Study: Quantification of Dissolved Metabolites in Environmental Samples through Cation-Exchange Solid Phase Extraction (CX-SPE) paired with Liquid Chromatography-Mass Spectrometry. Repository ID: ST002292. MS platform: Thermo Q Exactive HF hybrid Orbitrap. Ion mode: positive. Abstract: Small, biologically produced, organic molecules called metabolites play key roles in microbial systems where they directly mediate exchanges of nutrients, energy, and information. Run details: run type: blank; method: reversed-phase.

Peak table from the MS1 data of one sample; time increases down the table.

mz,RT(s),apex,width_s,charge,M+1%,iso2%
336.254,607,8.0e4,3,-,-,-
255.232,607,1.1e5,4,-,-,-
447.200,607,7.6e4,5,-,-,-
111.021,608,3.4e5,3,-,-,-
371.093,608,2.9e5,5,1,30,-
94.546,608,1.3e5,7,-,-,-
102.092,609,1.9e5,6,-,-,-
95.050,609,2.8e5,33,-,-,-
347.216,609,2.4e5,4,1,22,-
124.042,609,1.1e5,11,-,-,-
293.154,609,9.6e4,4,-,-,-
279.232,609,8.0e4,7,-,-,-
325.238,609,7.6e4,5,-,-,-
311.165,609,2.9e5,3,1,26,-
111.021,610,3.7e5,2,-,-,-
258.280,611,1.9e5,3,1,26,-
276.102,611,1.2e5,3,-,-,-
267.138,612,9.2e4,3,-,-,-
111.021,613,3.6e5,13,-,-,-
188.564,613,3.3e5,7,-,-,-
259.170,613,9.3e4,4,-,-,-
536.245,613,7.2e4,4,1,47,-
319.227,613,3.4e5,3,1,21,-
458.197,613,1.4e5,7,-,-,-
222.533,613,6.8e4,14,-,-,-
221.118,614,1.2e5,3,-,-,-
147.044,614,7.6e4,3,-,-,-
94.546,614,1.2e5,6,-,-,-
279.138,614,1.2e5,5,1,25,-
143.011,614,2.7e5,370,-,-,-
182.033,614,6.8e4,255,-,-,-
102.092,615,1.7e5,3,-,-,-
442.202,615,1.6e5,3,1,28,-
169.009,616,8.2e4,357,-,-,-
399.251,616,3.1e5,3,1,21,-
620.293,616,6.8e4,3,-,-,-
318.301,617,1.6e5,4,1,23,-
313.228,617,7.3e4,4,-,-,-
319.041,617,7.0e4,4,-,-,-
148.025,617,1.2e5,4,-,-,-
358.981,617,1.1e5,7,-,-,-
376.234,617,7.6e4,3,-,-,-
305.269,618,1.6e5,3,1,18,-
261.243,618,7.7e4,3,-,-,-
322.296,618,1.9e5,3,1,21,-
309.207,619,8.7e4,5,-,-,-
343.155,619,1.2e5,3,1,19,-
388.212,619,9.6e4,3,-,-,-
273.113,619,9.1e4,3,-,-,-
163.076,619,2.0e5,3,-,-,-
365.137,620,1.1e5,3,1,30,-
124.042,620,1.0e5,2,-,-,-
380.150,620,8.2e4,6,-,-,-
140.015,620,8.6e4,347,-,-,-
188.564,621,2.8e5,2,-,-,-
279.138,621,1.6e5,3,1,23,-
312.254,621,8.8e4,3,-,-,-
293.175,621,1.8e5,3,1,26,-
356.280,621,1.4e5,3,1,21,-
124.041,621,1.1e5,8,-,-,-
291.196,622,1.0e5,4,-,-,-
470.197,622,9.3e4,5,-,-,-
275.201,622,8.4e4,13,-,-,-
430.245,622,8.7e4,5,-,-,-
442.202,623,1.6e5,3,1,33,-
271.227,623,3.7e5,5,1,18,-
188.564,623,3.1e5,3,-,-,-
536.244,623,6.6e4,6,1,36,-
219.175,625,2.1e5,4,1,21,-
188.564,625,3.0e5,7,-,-,-
278.911,626,9.6e4,250,-,-,-
111.021,626,3.6e5,6,-,-,-
104.533,626,8.0e4,159,-,-,-
249.185,626,2.8e5,3,1,15,-
380.078,627,1.0e5,3,-,-,-
293.175,627,1.9e5,7,1,18,-
293.212,627,1.8e5,3,-,-,-
502.242,628,2.1e5,4,1,30,-
273.185,628,1.3e5,3,-,-,-
321.186,628,1.0e5,3,-,-,-
461.215,628,7.2e4,4,-,-,-
124.042,630,1.0e5,4,-,-,-
402.250,630,8.2e4,15,-,-,-
327.254,631,2.5e5,5,1,23,-
347.212,631,1.3e5,3,-,-,-
556.443,631,1.9e5,4,1,32,-
512.417,632,3.8e5,3,1,30,-
327.079,632,4.1e5,3,1,21,-
372.137,632,1.3e5,3,1,18,-
94.546,633,1.2e5,19,-,-,-
111.021,633,3.9e5,8,-,-,-
281.248,633,7.9e4,5,-,-,-
437.215,634,1.7e5,3,1,21,-
311.165,634,1.2e5,3,-,-,-
429.320,634,8.1e4,3,-,-,-
380.338,634,3.9e5,3,1,21,-
102.092,634,1.8e5,3,-,-,-
336.311,634,1.6e5,4,1,21,-
363.311,634,9.4e4,4,-,-,-
269.190,635,1.2e5,4,-,-,-
